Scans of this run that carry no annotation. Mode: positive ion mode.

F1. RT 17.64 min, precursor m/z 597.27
242.61	633
249.73	342
289.96	211
298.38	604
344.98	253
354.30	421
390.80	79
400.78	183
409.35	630
410.09	268
417.44	999
466.64	317
467.99	138
482.70	304
485.36	723
497.60	118
535.24	244
540.75	842
565.69	136
579.81	295
580.55	126
597.11	270

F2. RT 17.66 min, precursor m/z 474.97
316.67	193
333.54	114
334.52	671
348.52	427
351.07	94
352.14	929
362.74	541
365.16	167
366.24	882
369.53	76
374.82	71
377.77	100
378.79	163
379.75	332
380.45	924
383.88	57
393.76	389
394.45	436
397.77	69
425.66	54
457.75	78
474.88	999

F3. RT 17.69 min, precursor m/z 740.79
478.68	152
500.07	126
566.20	605
593.11	185
628.55	557
646.20	569
659.93	378
694.54	107
708.17	103
731.01	130
736.03	264
741.09	999

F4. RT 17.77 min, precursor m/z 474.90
316.83	151
333.62	59
334.52	856
347.16	43
348.58	223
351.23	188
352.21	999
362.67	802
363.66	40
365.38	135
366.28	466
370.35	71
377.83	72
378.78	77
380.13	858
394.30	612
422.28	54
474.94	572

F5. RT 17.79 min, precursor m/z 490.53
264.42	50
266.59	999
279.79	49
283.74	67
284.61	42
350.21	66
357.15	78
364.81	45
368.19	51
369.34	188
378.62	807
386.43	194
392.18	59
394.07	82
408.52	107
409.57	56
410.44	127
413.76	44
450.56	77
471.91	97
475.09	95

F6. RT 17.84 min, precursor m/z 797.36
501.48	238
656.02	225
705.30	123
761.24	320
768.37	999
779.46	472
787.69	352
797.35	79

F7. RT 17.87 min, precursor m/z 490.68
204.65	57
238.27	74
247.83	113
261.93	92
266.64	903
282.82	65
297.50	76
349.95	163
361.23	73
366.23	79
378.71	999
386.00	95
393.96	53
396.24	122
410.18	234
416.90	134
426.00	127
439.12	79
444.11	75
445.33	179
476.60	60
490.89	344

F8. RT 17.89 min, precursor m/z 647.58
255.73	307
346.23	48
348.57	137
389.71	236
446.81	137
512.67	73
516.86	209
534.60	176
544.38	400
548.83	206
549.78	410
557.09	227
565.88	999
586.23	200
599.29	151
619.75	237
647.93	364

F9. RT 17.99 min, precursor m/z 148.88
116.56	999
130.30	54
134.45	248
148.79	369

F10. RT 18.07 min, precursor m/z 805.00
412.92	779
413.94	999
784.66	68
803.46	94
805.12	166

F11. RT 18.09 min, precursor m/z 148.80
116.57	999
120.84	56
129.88	60
134.41	376
148.65	454

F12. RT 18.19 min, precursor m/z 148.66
101.69	71
115.52	106
116.51	999
129.80	56
133.92	81
134.56	241
148.75	379

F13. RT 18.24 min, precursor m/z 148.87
115.57	59
116.50	999
120.88	57
129.90	115
134.37	324
148.84	228

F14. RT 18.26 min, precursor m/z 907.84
284.86	50
285.62	50
298.52	90
312.51	43
324.89	62
325.97	41
340.37	54
342.67	58
344.57	54
354.82	278
355.71	78
356.85	75
358.29	352
359.48	192
360.37	58
372.43	127
386.52	59
428.76	875
429.73	999
430.75	197
460.11	55
889.54	54

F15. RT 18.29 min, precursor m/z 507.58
301.59	75
310.57	94
336.97	521
347.80	140
350.98	165
364.32	173
381.34	999
383.00	726
383.65	256
395.06	224
395.93	167
405.02	73
410.80	109
414.94	149
418.14	441
460.48	314
462.78	113
474.01	300
474.91	167
485.05	81
488.86	100
499.73	679

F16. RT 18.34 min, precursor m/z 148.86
116.50	999
129.74	82
133.66	69
134.45	246
149.01	172

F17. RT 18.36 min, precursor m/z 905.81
281.01	76
284.29	56
298.17	42
312.75	78
317.62	45
325.06	64
340.58	105
342.46	158
354.66	407
358.39	719
372.27	98
372.93	51
386.47	79
422.21	56
428.68	999
460.20	208
502.66	73
905.76	72

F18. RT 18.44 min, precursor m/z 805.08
412.90	999
414.02	913
703.66	55
744.43	88

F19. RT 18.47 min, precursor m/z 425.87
257.56	509
297.44	445
363.55	195
375.36	185
402.88	999
408.95	642
411.58	229
416.90	152
425.57	732
426.19	625

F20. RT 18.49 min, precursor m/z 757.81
248.86	83
266.65	214
269.02	189
280.73	211
296.48	73
298.45	696
310.87	103
312.10	267
344.54	102
354.65	97
358.15	315
372.49	162
414.83	158
428.65	502
444.75	164
445.60	71
476.83	102
502.64	999
587.99	167
681.65	84
697.02	87
758.11	198

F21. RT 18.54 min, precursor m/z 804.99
413.01	999
414.03	786
599.43	46
690.00	52
777.11	46

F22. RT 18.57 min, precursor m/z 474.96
250.56	80
295.21	49
316.84	68
334.48	870
346.40	62
347.75	74
348.71	287
349.74	48
351.42	248
352.32	783
362.68	651
365.44	127
366.26	423
369.91	83
375.89	82
379.08	116
380.15	845
392.71	91
393.52	55
394.30	568
425.33	104
474.89	999

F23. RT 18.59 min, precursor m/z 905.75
294.82	42
298.17	72
324.95	214
330.29	60
340.75	102
342.20	95
344.43	77
354.64	511
356.83	82
358.33	655
372.32	129
384.92	55
386.29	82
428.74	999
460.30	166
502.76	141
546.39	45
677.28	44
710.90	45
820.22	50
877.47	51
903.91	62

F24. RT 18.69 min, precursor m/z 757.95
266.76	133
280.74	344
284.67	151
297.24	236
298.44	999
312.27	351
354.52	44
358.52	94
366.86	110
386.10	47
428.59	381
502.61	775
518.24	59
574.82	69
617.05	41
644.90	42
661.03	59
676.97	101
677.74	85
689.80	58
740.16	64

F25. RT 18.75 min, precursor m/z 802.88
460.55	809
621.62	932
674.16	756
698.92	670
766.84	99
769.83	999
793.58	414
800.11	545

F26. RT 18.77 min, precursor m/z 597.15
242.32	319
249.44	230
298.68	224
352.35	109
354.55	192
368.44	149
410.44	87
417.42	303
434.34	189
455.09	252
466.81	209
482.88	140
483.67	119
507.12	112
537.84	75
540.99	999
551.00	196
559.02	96
578.78	192
593.74	160
595.51	91
596.84	167

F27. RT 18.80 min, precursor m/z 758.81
264.71	50
266.56	107
280.89	211
297.75	82
298.50	847
312.54	91
313.49	44
354.82	62
357.51	41
358.32	325
370.81	85
372.33	43
386.65	48
414.64	101
428.77	534
502.66	999
503.59	96
534.13	67
691.93	41
740.61	47
759.21	75

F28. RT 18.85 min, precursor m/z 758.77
266.66	43
280.85	106
296.65	64
298.34	549
311.65	41
312.44	56
358.39	152
414.90	46
428.74	340
432.52	45
502.67	999

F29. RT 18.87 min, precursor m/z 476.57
205.42	221
251.63	299
281.90	274
334.38	731
335.41	560
339.49	221
344.42	191
351.09	268
351.76	584
352.57	722
353.51	415
363.70	716
364.76	284
365.82	234
366.54	198
374.78	228
380.25	999
381.34	869
382.27	344
395.36	981
408.94	205
467.70	394

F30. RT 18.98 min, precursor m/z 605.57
306.77	59
369.54	150
384.38	75
410.10	57
418.04	91
424.15	52
425.68	243
437.21	44
441.42	44
465.11	49
482.74	53
484.09	56
493.12	370
549.13	999
550.22	50
594.73	238
596.04	45

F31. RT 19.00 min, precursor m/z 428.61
182.77	131
296.30	117
316.25	780
322.76	276
325.75	46
337.94	208
351.09	214
354.91	644
358.45	727
365.43	645
367.69	175
372.38	595
378.82	188
381.46	96
382.99	193
390.66	192
395.82	599
417.11	275
418.99	999

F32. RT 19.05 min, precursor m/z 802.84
445.93	532
473.36	276
608.59	89
667.95	50
765.49	116
797.81	158
802.44	999

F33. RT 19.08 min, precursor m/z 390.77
112.30	69
148.87	999
162.86	52
166.64	551
260.42	201
278.59	884

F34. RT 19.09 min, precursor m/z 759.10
264.96	52
266.87	144
280.79	696
282.04	153
297.67	320
298.50	999
299.52	387
312.47	205
313.36	89
340.41	119
354.93	238
356.90	60
358.45	228
372.70	141
414.69	71
428.60	739
429.83	260
433.88	77
502.66	988
503.63	280
740.71	162
759.29	159

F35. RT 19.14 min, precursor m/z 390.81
148.89	999
162.98	51
166.62	600
260.38	201
278.64	825

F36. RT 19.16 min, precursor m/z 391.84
148.88	999
166.64	431
180.63	49
260.39	366
278.66	992

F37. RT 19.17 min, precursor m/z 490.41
216.07	83
228.74	86
264.40	108
266.66	971
269.95	104
295.03	84
297.96	219
301.35	170
350.70	365
378.51	999
385.94	158
404.35	80
405.25	198
408.32	116
409.20	330
410.27	358
418.04	177
434.11	189
459.84	141
462.59	84
466.16	164
490.41	102

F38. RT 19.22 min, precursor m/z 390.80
148.87	999
162.76	43
166.65	668
180.70	49
259.67	69
260.42	207
278.08	115
278.72	749

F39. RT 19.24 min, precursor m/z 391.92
112.57	55
148.86	976
166.63	453
259.85	99
260.51	282
278.61	999
279.68	70

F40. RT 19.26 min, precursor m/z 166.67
104.54	58
119.74	343
120.84	142
123.10	110
133.60	612
134.56	999
148.66	368
149.51	47
151.44	131
152.51	721
164.79	62
166.45	308

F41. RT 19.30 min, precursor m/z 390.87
148.85	999
166.67	424
260.35	164
278.64	841

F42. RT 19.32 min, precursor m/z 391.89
112.41	50
148.87	999
166.68	488
259.37	59
260.38	397
278.58	999

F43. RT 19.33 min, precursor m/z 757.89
238.55	46
240.79	90
279.89	49
281.08	61
282.36	73
294.66	49
296.18	60
298.41	999
312.39	103
340.74	68
358.31	305
372.39	112
383.73	55
386.45	103
414.64	48
428.69	230
502.67	740
534.10	99
538.05	146
677.43	45
712.90	72
757.97	262

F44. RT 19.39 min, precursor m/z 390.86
148.86	999
166.66	481
180.59	42
260.33	219
278.61	906

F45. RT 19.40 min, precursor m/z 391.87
148.87	991
166.67	495
180.61	42
260.28	464
278.61	999

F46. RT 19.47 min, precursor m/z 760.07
265.02	68
266.75	78
280.64	148
282.08	193
297.84	225
298.51	892
299.49	551
300.51	368
312.36	258
313.53	99
354.94	84
358.47	269
359.68	71
416.77	87
428.69	245
429.67	492
430.66	126
502.64	550
503.68	999
504.64	416
519.75	60
741.35	165

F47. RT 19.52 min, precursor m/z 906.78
298.34	101
325.06	103
340.80	87
354.70	313
356.24	86
358.42	265
372.38	73
428.72	999
429.69	111
460.47	63
502.66	50

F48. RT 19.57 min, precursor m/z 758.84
237.94	57
264.78	51
266.78	89
280.73	279
282.38	77
296.52	55
297.45	61
298.41	949
312.49	157
354.75	78
358.40	237
428.75	511
429.77	42
501.92	85
502.67	999
503.76	63
518.72	53
534.20	62
740.35	65
748.78	61
759.14	43

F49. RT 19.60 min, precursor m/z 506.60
221.38	157
244.65	394
251.91	165
311.88	516
313.32	366
347.28	471
367.59	66
376.11	522
381.95	539
393.42	464
410.81	359
425.37	359
444.60	180
459.83	999
478.22	125
491.91	389
495.64	91
503.52	424

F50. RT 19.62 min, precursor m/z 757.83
266.59	54
280.54	58
281.17	59
282.69	80
296.63	106
298.29	999
312.39	70
354.47	103
357.63	98
358.46	284
371.86	108
414.68	91
428.71	488
446.36	64
460.35	81
502.68	710
534.82	137
565.64	68
697.22	58
715.59	58
721.06	59
757.48	204

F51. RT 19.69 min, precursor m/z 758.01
264.77	128
266.82	41
280.86	285
297.81	100
298.43	999
311.89	105
312.52	121
341.80	106
358.34	308
367.42	60
372.43	194
414.84	139
427.78	47
428.65	360
460.60	46
502.66	550
533.56	92
534.31	43
610.88	46

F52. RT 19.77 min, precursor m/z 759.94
266.83	146
280.86	166
281.88	274
298.43	999
299.48	479
300.37	86
312.51	204
313.63	89
358.36	219
359.47	199
372.29	50
373.52	90
414.67	61
415.73	111
428.78	425
429.69	392
430.75	148
502.84	433
503.71	864
504.70	142
703.89	51
741.46	118

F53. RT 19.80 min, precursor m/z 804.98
413.00	873
413.99	999
609.06	95
772.69	41
805.04	46

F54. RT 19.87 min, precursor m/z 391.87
148.87	877
166.04	51
166.67	424
260.26	282
278.62	999

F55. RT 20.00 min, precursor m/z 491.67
222.42	102
230.45	65
266.56	230
298.56	95
304.11	194
317.00	87
350.09	65
351.78	152
352.48	76
366.61	141
378.64	999
379.95	362
387.62	124
394.58	69
396.38	174
397.34	145
407.71	77
409.04	439
410.04	291
411.07	332
462.87	84
491.44	117

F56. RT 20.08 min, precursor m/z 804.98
412.98	999
413.98	990
445.14	42
706.60	50
792.40	63

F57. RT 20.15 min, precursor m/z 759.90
248.91	83
280.83	352
281.90	180
284.43	94
298.22	867
298.83	180
299.44	388
300.54	202
312.44	224
313.59	212
354.81	100
355.80	119
357.91	90
358.59	201
359.54	93
414.73	123
428.67	409
429.74	401
502.61	448
503.68	999
504.61	224
741.73	112

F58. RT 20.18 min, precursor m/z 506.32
258.41	67
264.48	106
289.76	107
314.75	304
336.32	96
352.69	289
357.97	132
360.38	250
373.64	191
375.06	107
376.56	397
378.85	274
382.26	156
390.44	54
392.27	365
396.10	53
452.01	327
460.64	182
473.75	271
478.79	254
488.47	136
506.55	999

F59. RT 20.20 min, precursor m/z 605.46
306.30	143
363.03	61
370.06	54
385.14	51
410.02	48
418.51	70
425.45	240
426.12	58
436.94	96
492.96	280
549.13	999
594.84	103

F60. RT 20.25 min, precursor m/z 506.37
255.68	313
258.58	128
299.59	170
313.87	143
356.37	244
358.72	220
361.92	335
364.83	999
375.70	440
392.58	544
394.19	268
410.13	146
417.90	381
428.03	184
455.14	574
456.78	121
458.15	315
460.61	566
464.74	167
477.01	474
496.43	321
506.08	676

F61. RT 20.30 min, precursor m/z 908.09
284.66	59
298.38	62
340.84	47
341.90	49
343.01	63
354.69	376
355.81	360
357.03	75
358.37	398
359.41	199
360.45	72
372.50	136
373.59	102
386.44	67
428.70	978
429.71	999
430.71	454
460.59	74
502.79	101
503.65	147
737.86	51
889.54	127

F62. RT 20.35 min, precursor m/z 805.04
413.00	821
413.99	999
758.90	51
780.21	45
804.98	80

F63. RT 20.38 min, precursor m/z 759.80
266.89	98
280.82	376
281.88	71
282.57	138
297.40	65
298.48	701
299.58	424
312.63	189
313.49	96
355.76	68
358.50	199
359.52	161
360.34	69
415.77	113
428.71	247
429.82	336
430.62	65
461.39	106
502.65	357
503.69	999
504.66	78
741.53	79

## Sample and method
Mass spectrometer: LCQ Advantage
Treatment: untreated
Run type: medium control
Project: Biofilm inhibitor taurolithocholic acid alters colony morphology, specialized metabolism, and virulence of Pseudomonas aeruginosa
